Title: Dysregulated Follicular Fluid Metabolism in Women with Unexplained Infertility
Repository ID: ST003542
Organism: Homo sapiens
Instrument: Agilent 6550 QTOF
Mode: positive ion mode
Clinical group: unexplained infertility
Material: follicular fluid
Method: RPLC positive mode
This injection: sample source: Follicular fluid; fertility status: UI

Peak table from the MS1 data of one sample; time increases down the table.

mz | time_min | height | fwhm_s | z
161.0105 | 20.94 | 4.6e2 | 18 | -
420.6520 | 20.94 | 3.9e2 | 38 | -
217.0572 | 20.94 | 3.0e2 | 20 | -
275.0055 | 20.94 | 2.5e2 | 13 | -
292.9439 | 20.96 | 4.4e2 | 13 | -
204.0606 | 20.96 | 4.4e2 | 13 | -
542.5862 | 20.96 | 3.9e2 | 36 | -
284.9299 | 20.96 | 3.8e2 | 23 | -
253.2118 | 20.96 | 3.6e2 | 9 | -
114.0535 | 20.97 | 8.1e2 | 23 | -
166.0837 | 20.97 | 5.5e2 | 14 | -
207.0966 | 20.97 | 4.8e2 | 112 | -
156.5760 | 20.97 | 4.0e2 | 45 | -
300.8268 | 20.97 | 3.3e2 | 20 | -
161.0683 | 21.02 | 8.3e2 | 80 | -
144.9792 | 21.02 | 7.3e2 | 40 | -
203.0452 | 21.02 | 6.3e2 | 12 | -
211.0842 | 21.02 | 5.9e2 | 77 | -
267.0754 | 21.02 | 5.6e2 | 30 | -
146.0889 | 21.02 | 4.4e2 | 12 | -
249.1072 | 21.02 | 4.0e2 | 31 | -
196.8611 | 21.02 | 4.0e2 | 26 | -
102.9459 | 21.02 | 3.6e2 | 77 | -
204.8846 | 21.02 | 3.2e2 | 21 | -
178.9919 | 21.08 | 4.6e2 | 39 | -
193.0444 | 21.08 | 4.5e2 | 21 | -
143.9566 | 21.08 | 4.1e2 | 106 | -
297.2375 | 21.08 | 3.9e2 | 12 | -
211.0568 | 21.10 | 6.1e2 | 13 | -
148.0936 | 21.10 | 4.3e2 | 20 | -
208.9799 | 21.10 | 3.7e2 | 13 | -
304.9069 | 21.10 | 3.3e2 | 12 | -
340.3516 | 21.10 | 3.0e2 | 30 | -
131.0482 | 21.12 | 4.0e2 | 14 | -
170.9893 | 21.12 | 3.9e2 | 12 | -
510.8305 | 21.12 | 2.8e2 | 15 | -
143.0785 | 21.13 | 8.0e2 | 139 | -
199.0451 | 21.13 | 6.0e2 | 30 | -
258.9655 | 21.13 | 3.9e2 | 21 | -
171.9791 | 21.13 | 3.9e2 | 52 | -
103.0527 | 21.13 | 3.4e2 | 19 | -
179.1389 | 21.13 | 2.4e2 | 14 | -
476.6153 | 21.15 | 3.9e2 | 8 | -
182.0724 | 21.15 | 3.8e2 | 20 | -
153.0632 | 21.17 | 7.4e2 | 24 | -
155.0675 | 21.17 | 6.4e2 | 49 | -
129.9693 | 21.17 | 6.4e2 | 59 | -
255.2283 | 21.17 | 6.4e2 | 60 | -
189.0624 | 21.17 | 4.7e2 | 8 | -
334.9431 | 21.17 | 4.6e2 | 23 | -
194.8562 | 21.17 | 4.4e2 | 57 | -
286.9301 | 21.17 | 4.2e2 | 113 | -
227.1965 | 21.17 | 3.6e2 | 27 | -
131.1600 | 21.17 | 3.4e2 | 11 | -
293.2400 | 21.17 | 3.1e2 | 20 | -
236.0696 | 21.17 | 2.7e2 | 13 | -
134.0581 | 21.22 | 5.9e2 | 42 | -
622.0186 | 21.22 | 3.5e2 | 18 | -
314.7704 | 21.22 | 2.6e2 | 12 | -
253.0125 | 21.28 | 5.0e2 | 18 | -
224.1243 | 21.28 | 3.4e2 | 32 | -
173.0749 | 21.32 | 1.0e3 | 243 | -
201.0702 | 21.32 | 9.0e2 | 37 | -
195.0965 | 21.32 | 5.6e2 | 20 | -
227.0716 | 21.32 | 5.3e2 | 30 | -
161.9957 | 21.32 | 3.3e2 | 20 | -
172.0043 | 21.34 | 2.2e3 | 63 | -
159.0623 | 21.34 | 5.9e2 | 15 | -
182.0617 | 21.34 | 4.8e2 | 19 | -
312.7706 | 21.34 | 3.9e2 | 18 | -
190.0479 | 21.34 | 3.8e2 | 14 | -
250.0550 | 21.34 | 3.7e2 | 10 | -
478.6121 | 21.34 | 3.3e2 | 15 | -
136.0190 | 21.34 | 3.1e2 | 14 | -
129.0993 | 21.35 | 5.2e2 | 90 | -
101.0303 | 21.35 | 5.1e2 | 44 | -
158.1150 | 21.35 | 4.4e2 | 11 | -
227.0131 | 21.35 | 4.1e2 | 15 | -
149.9967 | 21.35 | 4.0e2 | 70 | -
253.2122 | 21.35 | 3.9e2 | 36 | -
299.0990 | 21.35 | 3.6e2 | 17 | -
150.0891 | 21.35 | 3.6e2 | 12 | -
150.0710 | 21.40 | 5.8e2 | 17 | -
166.0483 | 21.40 | 5.3e2 | 37 | -
135.0111 | 21.40 | 4.9e2 | 24 | -
117.9905 | 21.40 | 4.7e2 | 119 | -
251.0858 | 21.40 | 4.5e2 | 56 | -
189.0654 | 21.40 | 4.2e2 | 14 | -
207.1344 | 21.40 | 4.1e2 | 32 | -
245.9182 | 21.40 | 3.7e2 | 17 | -
223.1301 | 21.40 | 3.0e2 | 12 | -
120.0893 | 21.45 | 8.8e2 | 47 | -
128.5741 | 21.45 | 6.8e2 | 58 | -
111.0080 | 21.45 | 4.6e2 | 40 | -
103.9533 | 21.45 | 4.6e2 | 28 | -
189.0615 | 21.45 | 4.5e2 | 19 | -
237.0627 | 21.45 | 4.5e2 | 10 | -
236.0740 | 21.45 | 3.2e2 | 11 | -
170.0458 | 21.46 | 8.1e2 | 43 | -
165.0620 | 21.46 | 7.3e2 | 22 | -
